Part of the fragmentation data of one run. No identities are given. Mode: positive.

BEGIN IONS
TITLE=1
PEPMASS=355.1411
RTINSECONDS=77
130.0406 100
176.0504 71
172.0554 21
144.0578 13
218.0642 12
131.0439 11
177.0538 6
188.0509 5
84.9991 3
274.0940 3
END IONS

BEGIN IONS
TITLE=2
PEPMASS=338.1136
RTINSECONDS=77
130.0407 100
144.0573 60
176.0503 26
172.0555 21
131.0434 10
145.0596 8
218.0639 5
188.0503 4
84.9982 4
END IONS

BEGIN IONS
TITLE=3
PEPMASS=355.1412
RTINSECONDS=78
130.0407 100
176.0504 72
172.0558 21
144.0573 13
218.0637 11
131.0438 10
177.0539 6
188.0529 5
274.0948 4
END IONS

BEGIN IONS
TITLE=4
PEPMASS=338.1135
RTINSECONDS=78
130.0406 100
144.0578 64
176.0506 31
172.0557 26
218.0642 8
131.0442 7
145.0615 7
188.0503 4
84.9995 4
161.0859 3
274.0931 3
170.0407 3
196.0582 3
END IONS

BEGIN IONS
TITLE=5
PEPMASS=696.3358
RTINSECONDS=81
696.3352 100
694.3199 43
432.2429 32
360.0963 15
433.2455 9
176.0501 8
430.2268 6
564.2910 5
338.1139 3
361.0986 3
565.2923 2
434.2526 1
259.1303 1
339.1169 1
END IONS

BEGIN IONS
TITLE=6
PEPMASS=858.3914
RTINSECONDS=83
858.3906 100
432.2440 36
564.2894 13
433.2473 10
565.2929 5
434.2494 2
END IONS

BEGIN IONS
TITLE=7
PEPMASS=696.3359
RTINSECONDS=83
696.3344 100
694.3188 53
432.2440 30
360.0963 20
176.0505 8
433.2486 7
564.2907 6
430.2287 6
361.0998 4
338.1168 3
565.2902 2
177.0547 2
339.1158 2
431.2319 2
218.0636 2
END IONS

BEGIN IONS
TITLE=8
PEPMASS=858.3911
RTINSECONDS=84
858.3906 100
432.2432 36
564.2903 12
433.2474 10
565.2958 4
434.2512 2
END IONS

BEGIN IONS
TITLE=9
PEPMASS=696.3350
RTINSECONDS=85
696.3341 100
694.3196 63
432.2432 33
360.0969 30
176.0510 13
433.2474 9
430.2293 8
564.2896 8
361.1015 4
177.0534 4
338.1154 3
565.2925 3
339.1148 2
431.2288 2
130.0409 2
218.0649 2
143.0072 2
END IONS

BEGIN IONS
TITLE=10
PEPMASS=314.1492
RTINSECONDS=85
251.1138 100
233.1012 72
109.0382 59
205.1040 49
145.0783 42
187.0923 40
151.0889 36
159.0954 33
215.0898 31
281.1247 31
119.0589 29
105.0426 29
191.0875 27
279.1091 25
131.0613 23
189.0715 22
261.0999 22
173.0754 22
189.1073 21
177.0704 21
161.0735 21
175.0558 20
171.0963 20
133.0779 18
169.0816 18
117.0434 18
149.0733 17
133.0420 17
END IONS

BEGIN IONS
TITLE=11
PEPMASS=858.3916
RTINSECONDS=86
858.3912 100
432.2439 36
564.2909 12
433.2478 8
565.2941 4
434.2487 1
END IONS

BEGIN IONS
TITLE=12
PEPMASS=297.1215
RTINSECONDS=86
120.0557 100
131.0610 70
187.0927 69
233.1022 68
159.0950 62
145.0782 58
215.0893 45
119.0591 44
173.0761 41
143.0623 38
105.0429 38
135.0571 37
205.1044 36
117.0432 32
191.0865 30
159.0596 30
169.0802 29
93.0408 28
161.0735 28
147.0559 25
251.1139 24
171.0959 22
189.0726 22
157.0791 21
133.0749 20
121.0394 20
189.1077 19
133.0396 19
END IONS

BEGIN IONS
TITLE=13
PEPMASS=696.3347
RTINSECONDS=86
696.3348 100
694.3199 49
360.0971 34
432.2432 33
176.0510 12
433.2478 9
430.2276 7
564.2897 7
361.0993 6
338.1129 6
177.0533 4
565.2935 3
339.1170 3
355.1432 2
130.0395 2
431.2286 2
622.0247 2
143.0099 2
218.0652 2
434.2495 2
243.1179 2
END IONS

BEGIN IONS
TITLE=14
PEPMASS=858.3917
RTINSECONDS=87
858.3907 100
432.2435 38
564.2899 13
433.2468 9
565.2946 4
434.2507 2
END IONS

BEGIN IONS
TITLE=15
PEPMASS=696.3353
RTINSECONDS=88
696.3345 100
360.0963 39
694.3192 35
432.2448 25
176.0503 16
430.2288 8
433.2479 8
361.1012 7
564.2929 5
338.1123 5
177.0539 4
218.0646 3
339.1162 2
143.0094 2
431.2314 2
562.2713 2
622.0291 2
565.2905 2
355.1409 2
434.2503 2
678.3212 1
356.1494 1
END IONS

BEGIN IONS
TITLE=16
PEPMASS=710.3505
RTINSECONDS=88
710.3510 100
432.2429 45
433.2459 13
564.2892 9
376.0722 4
565.2966 4
622.0253 3
365.0972 2
434.2455 2
176.0500 2
87.0149 2
483.1940 2
END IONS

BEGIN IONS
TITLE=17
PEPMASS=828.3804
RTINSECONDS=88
828.3806 100
564.2921 12
432.2430 6
565.2932 5
696.3384 3
433.2427 2
697.3401 1
483.2015 1
360.0991 1
566.2952 1
218.0683 1
810.3689 1
END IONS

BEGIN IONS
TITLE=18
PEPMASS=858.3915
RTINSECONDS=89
858.3908 100
432.2440 39
564.2902 13
433.2478 9
565.2931 4
434.2500 1
END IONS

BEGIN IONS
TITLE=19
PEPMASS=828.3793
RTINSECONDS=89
828.3800 100
564.2913 12
432.2448 8
565.2943 4
696.3389 2
433.2505 1
697.3425 1
483.1954 1
566.2916 1
115.0129 1
365.0942 1
176.0494 1
434.2527 1
END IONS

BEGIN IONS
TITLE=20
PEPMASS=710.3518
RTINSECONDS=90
710.3507 100
432.2442 47
433.2453 10
564.2903 9
376.0712 4
434.2525 3
565.2947 3
622.0209 2
365.0975 2
176.0514 2
448.6648 2
END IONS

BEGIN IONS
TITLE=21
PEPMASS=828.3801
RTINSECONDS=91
828.3798 100
564.2888 15
432.2429 8
565.2935 5
696.3392 4
433.2465 2
483.1911 2
697.3347 1
176.0498 1
360.0952 1
338.1164 1
133.0261 1
698.3408 1
566.2922 1
546.2780 1
END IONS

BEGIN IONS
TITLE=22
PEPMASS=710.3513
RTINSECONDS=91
710.3497 100
432.2441 46
433.2464 12
564.2883 10
365.0986 4
565.2959 4
434.2508 3
376.0707 3
483.1923 2
176.0505 2
622.0275 2
END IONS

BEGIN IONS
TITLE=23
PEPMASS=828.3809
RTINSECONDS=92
828.3799 100
564.2902 15
432.2441 7
565.2932 3
696.3396 3
433.2424 2
483.1947 1
566.2998 1
697.3416 1
365.0971 1
176.0498 1
360.0996 1
END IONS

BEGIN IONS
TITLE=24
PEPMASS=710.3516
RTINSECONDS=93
710.3526 100
432.2441 50
433.2462 12
564.2869 9
565.2890 3
376.0713 3
483.1941 2
434.2501 2
622.0299 2
END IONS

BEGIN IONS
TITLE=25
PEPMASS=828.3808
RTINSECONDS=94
828.3804 100
564.2905 14
432.2444 8
565.2946 4
696.3330 3
433.2498 3
360.1027 1
697.3365 1
483.1941 1
319.0994 1
566.2920 1
434.2448 1
567.3046 1
END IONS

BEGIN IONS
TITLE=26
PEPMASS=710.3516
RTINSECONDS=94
710.3503 100
432.2444 46
433.2473 11
564.2887 9
565.2910 3
622.0266 2
87.0149 2
376.0697 2
365.0953 2
176.0503 2
434.2536 1
END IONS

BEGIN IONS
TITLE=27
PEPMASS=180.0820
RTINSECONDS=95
120.0553 100
103.0273 46
91.0257 11
121.0389 8
121.0584 8
77.0080 6
93.0418 6
105.0429 6
END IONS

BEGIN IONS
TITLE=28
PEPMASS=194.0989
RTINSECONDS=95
105.0429 100
103.0265 18
79.0229 11
109.0390 5
137.0360 5
77.0064 5
133.0408 5
121.0386 5
105.0178 5
106.0451 4
95.0205 4
150.0689 4
118.0389 4
119.0466 4
END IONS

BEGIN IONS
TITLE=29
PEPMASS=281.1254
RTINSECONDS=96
109.0379 100
215.1008 58
119.0608 52
105.0429 45
145.0783 40
261.1078 34
131.0612 29
84.9986 29
147.0586 27
91.0257 25
171.0954 24
173.0751 23
143.0616 20
187.0921 19
121.0399 19
133.0399 19
135.0550 18
159.0938 18
93.0403 16
135.0220 16
110.0450 16
129.0458 15
161.0392 14
149.0370 14
157.0789 14
191.0901 14
175.0568 13
159.0580 13
END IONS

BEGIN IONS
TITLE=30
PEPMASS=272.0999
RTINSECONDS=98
209.0635 100
191.0521 56
119.0595 48
163.0541 46
237.0595 27
181.0661 23
105.0430 17
147.0572 17
219.0483 16
135.0557 15
165.0712 14
107.0592 13
192.0550 11
117.0436 11
255.0746 11
210.0648 11
91.0260 10
93.0413 10
149.0368 10
145.0422 8
193.0659 8
137.0366 8
109.0394 8
191.0887 7
133.0770 6
151.0517 6
149.0756 6
153.0697 6
END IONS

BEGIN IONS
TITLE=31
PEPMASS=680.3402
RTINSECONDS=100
680.3400 100
416.2486 17
622.0285 10
417.2525 6
548.2945 4
360.0970 2
365.0950 2
382.0782 2
418.2514 1
549.2988 1
383.0864 1
343.1010 1
623.0427 1
376.0611 1
176.0518 1
116.0445 1
383.1225 1
218.0618 1
398.2382 1
243.1383 1
662.3293 1
346.1349 1
249.0519 1
162.0535 1
335.0960 1
677.3337 1
341.0805 1
163.0405 1
END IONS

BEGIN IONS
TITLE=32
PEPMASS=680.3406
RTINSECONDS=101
680.3394 100
416.2467 18
622.0292 10
417.2507 4
548.2933 3
365.1024 2
176.0497 2
549.2980 1
360.0977 1
398.2359 1
623.0313 1
343.1133 1
218.0644 1
382.0779 1
243.1323 1
130.0395 1
361.0991 1
344.1106 1
273.1834 1
285.1840 1
678.3085 1
381.1070 1
266.0514 1
558.0145 1
338.1150 1
399.2359 1
321.1197 1
END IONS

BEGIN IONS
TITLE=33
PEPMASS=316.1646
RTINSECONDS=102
109.0378 100
151.0889 72
233.1012 56
281.1250 53
119.0586 36
215.0897 36
189.1074 34
217.1058 33
187.0931 32
159.0950 31
173.0761 30
191.0879 30
251.1126 29
135.0560 29
145.0782 28
147.0580 28
205.1055 24
131.0616 21
216.1059 21
105.0430 20
135.0196 20
133.0403 20
86.0664 20
151.0518 20
159.0575 19
165.0700 18
161.0733 17
84.9973 17
END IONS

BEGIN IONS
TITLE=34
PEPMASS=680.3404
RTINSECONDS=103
680.3406 100
416.2495 22
622.0286 8
417.2514 6
548.2940 4
365.0970 2
360.0973 2
176.0511 1
549.2959 1
382.0773 1
623.0327 1
337.0831 1
259.1659 1
414.2383 1
END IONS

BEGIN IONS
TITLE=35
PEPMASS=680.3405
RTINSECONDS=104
680.3389 100
416.2483 27
622.0293 9
417.2501 6
548.2939 5
365.0970 2
176.0504 2
382.0800 2
360.0954 1
418.2523 1
549.2938 1
343.1063 1
338.1136 1
414.2308 1
398.2416 1
END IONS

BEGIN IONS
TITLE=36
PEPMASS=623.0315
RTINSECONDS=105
623.0311 100
540.0046 83
477.9865 30
558.0161 25
393.9640 17
455.9839 16
475.9880 14
415.9656 13
541.0060 10
413.9706 10
331.9426 8
351.9516 7
176.0506 5
289.9315 5
360.0977 5
269.9229 4
365.0943 4
END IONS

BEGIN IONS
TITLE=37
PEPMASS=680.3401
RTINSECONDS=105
680.3406 100
416.2488 22
622.0287 7
417.2513 7
548.2968 5
365.0939 2
549.2928 1
360.0970 1
398.2371 1
243.1336 1
662.3402 1
418.2535 1
END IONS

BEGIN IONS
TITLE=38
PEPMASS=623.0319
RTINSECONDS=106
623.0308 100
540.0034 87
477.9857 30
558.0137 27
475.9906 18
393.9635 16
455.9815 15
331.9453 9
415.9667 9
413.9711 8
541.0051 7
351.9530 7
289.9294 6
269.9267 4
457.9783 4
176.0505 4
353.9468 4
321.1187 4
END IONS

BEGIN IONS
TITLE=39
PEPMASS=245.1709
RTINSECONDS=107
86.0667 100
84.9994 75
135.0564 64
209.0647 28
107.0588 24
163.0539 23
117.0445 22
93.0407 15
191.0511 14
105.0427 13
151.0543 13
181.0673 13
136.0606 9
91.0261 9
121.0413 8
144.0734 7
164.0591 7
84.0149 7
69.0378 7
115.0284 6
106.0463 6
133.0419 5
187.0796 5
77.0076 5
86.0041 5
103.0262 5
179.0465 5
132.0786 5
END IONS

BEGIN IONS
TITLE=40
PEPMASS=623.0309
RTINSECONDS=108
623.0311 100
540.0027 92
477.9857 34
558.0159 25
455.9819 19
393.9639 17
475.9891 17
541.0070 11
413.9720 11
415.9657 11
331.9449 8
351.9491 6
457.9765 6
289.9289 6
360.0938 5
176.0491 5
321.1207 5
353.9492 4
290.9168 4
292.9131 4
269.9207 4
309.9413 4
END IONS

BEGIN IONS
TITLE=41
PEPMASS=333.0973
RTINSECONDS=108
196.0567 100
214.0692 67
168.0595 64
170.0761 63
186.0734 59
217.0799 53
260.0781 33
200.0527 28
216.0840 24
199.0671 23
242.0653 18
130.0413 16
170.0383 16
172.0535 16
169.0636 11
226.0712 11
188.0506 11
118.0396 10
180.0616 10
144.0560 10
171.0788 10
177.0715 10
198.0738 9
218.0828 8
215.0685 8
156.0570 8
219.0805 7
261.0954 7
END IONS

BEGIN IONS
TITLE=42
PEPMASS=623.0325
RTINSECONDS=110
623.0314 100
540.0040 82
477.9855 30
558.0145 28
475.9874 19
393.9627 18
415.9677 13
455.9831 11
541.0040 11
413.9691 10
351.9487 8
331.9444 8
360.0963 5
176.0500 5
457.9794 4
321.1172 4
329.9486 4
END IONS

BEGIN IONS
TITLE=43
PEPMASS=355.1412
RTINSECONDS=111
130.0408 100
176.0502 64
172.0546 20
218.0640 11
131.0447 8
177.0531 6
188.0519 5
144.0572 5
84.9983 4
END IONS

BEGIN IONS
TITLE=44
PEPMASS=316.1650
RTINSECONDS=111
109.0382 100
281.1255 63
151.0903 59
119.0600 35
187.0925 28
191.0875 25
159.0947 23
145.0778 22
205.1043 21
233.1010 20
112.9960 20
133.0777 20
151.0532 19
217.1053 18
131.0616 18
133.0410 18
215.0886 17
261.0988 17
219.0853 17
173.0763 17
189.1078 16
135.0570 16
171.0960 16
263.1148 15
235.1183 15
161.1103 14
279.1083 14
175.0907 13
END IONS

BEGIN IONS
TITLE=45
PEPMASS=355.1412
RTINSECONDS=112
130.0407 100
176.0502 78
172.0556 19
218.0645 14
131.0438 10
177.0529 6
144.0571 6
84.9985 4
188.0512 4
274.0934 3
END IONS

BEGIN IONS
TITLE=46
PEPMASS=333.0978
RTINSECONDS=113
196.0574 100
170.0760 83
168.0603 75
217.0789 61
260.0782 59
186.0715 55
214.0686 54
172.0557 28
199.0691 25
200.0532 24
198.0716 18
242.0643 18
170.0394 15
216.0844 14
256.0468 14
169.0623 13
130.0402 13
144.0591 12
197.0602 11
223.0730 10
105.0426 10
135.0551 10
188.0509 10
270.0695 8
167.0546 7
210.0693 7
224.0549 7
208.0592 7
END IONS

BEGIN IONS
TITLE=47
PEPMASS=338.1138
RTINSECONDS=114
130.0409 100
176.0500 27
172.0554 27
144.0579 15
131.0440 8
218.0642 6
188.0511 6
84.9994 4
170.0402 3
END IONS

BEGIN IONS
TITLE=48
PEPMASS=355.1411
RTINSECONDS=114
130.0405 100
176.0507 75
172.0555 24
218.0649 13
131.0439 10
177.0523 6
144.0573 4
188.0511 4
274.0967 4
84.9997 4
END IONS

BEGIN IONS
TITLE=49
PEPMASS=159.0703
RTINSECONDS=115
130.0407 100
117.0314 92
132.0566 74
115.0285 73
142.0412 27
131.0461 17
159.0692 15
118.0369 13
144.0557 12
143.0504 12
116.0283 12
105.0422 11
91.0260 9
140.0255 9
103.0258 7
133.0571 6
90.0164 5
157.0569 4
141.0365 3
129.0455 3
89.0101 3
END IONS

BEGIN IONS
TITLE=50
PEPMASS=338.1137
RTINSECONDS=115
130.0408 100
176.0503 29
172.0558 28
144.0580 13
131.0440 8
218.0634 5
84.9985 4
188.0523 4
END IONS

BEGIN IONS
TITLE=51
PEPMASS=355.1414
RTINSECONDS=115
130.0406 100
176.0506 68
172.0558 15
218.0650 13
131.0449 9
188.0506 5
177.0548 5
144.0565 4
97.0002 3
END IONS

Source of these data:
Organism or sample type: Cortinarius cacaocolor
Acquired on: impact HD
Extract: methanol
Setting: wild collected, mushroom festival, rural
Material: mushroom fruiting body tissue
Study: Mount Pisgah Mushrooms 2019 Samples
Repository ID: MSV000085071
